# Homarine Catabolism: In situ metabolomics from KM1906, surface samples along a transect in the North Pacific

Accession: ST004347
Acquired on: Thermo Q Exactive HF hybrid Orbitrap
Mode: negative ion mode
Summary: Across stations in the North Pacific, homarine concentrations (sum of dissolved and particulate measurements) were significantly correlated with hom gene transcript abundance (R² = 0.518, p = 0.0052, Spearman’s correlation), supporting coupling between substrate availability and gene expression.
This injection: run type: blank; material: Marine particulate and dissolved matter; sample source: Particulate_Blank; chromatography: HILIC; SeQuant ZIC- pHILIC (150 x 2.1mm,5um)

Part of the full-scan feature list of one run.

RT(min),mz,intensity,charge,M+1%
2.86,369.301,6.5e4,-,-
2.86,75.993,5.9e4,-,-
2.86,79.956,4.8e4,-,-
2.87,157.086,6.8e4,-,-
2.89,474.287,6.0e4,-,-
2.89,185.010,5.0e4,-,-
2.92,212.016,8.1e4,-,-
2.92,134.972,7.7e4,-,-
2.92,276.932,6.7e4,-,-
2.93,298.914,7.3e4,-,-
2.93,146.024,7.2e4,-,-
2.95,82.040,1.1e5,-,-
2.95,227.082,9.4e4,-,-
2.95,248.080,8.8e4,-,-
2.95,65.997,5.6e4,-,-
2.95,99.008,4.6e4,-,-
2.96,265.148,7.7e4,-,-
2.96,292.192,7.1e4,-,-
2.96,87.008,6.4e4,-,-
2.98,93.017,5.6e4,-,-
2.98,196.910,4.6e4,-,-
3.00,75.008,3.0e5,-,-
3.00,107.035,2.8e5,-,-
3.00,128.054,8.3e4,-,-
3.00,337.331,8.2e4,-,-
3.00,238.128,7.5e4,-,-
3.00,123.055,7.0e4,-,-
3.00,100.039,6.1e4,-,-
3.00,130.057,6.0e4,-,-
3.01,158.126,5.1e4,-,-
3.03,61.998,1.9e5,-,-
3.03,265.158,7.4e4,-,-
3.03,92.024,6.2e4,-,-
3.04,63.961,5.7e4,-,-
3.06,112.998,6.9e4,-,-
3.06,172.007,6.3e4,-,-
3.06,298.914,6.3e4,-,-
3.06,61.036,5.9e4,-,-
3.07,165.019,6.0e4,-,-
3.07,224.038,4.4e4,-,-
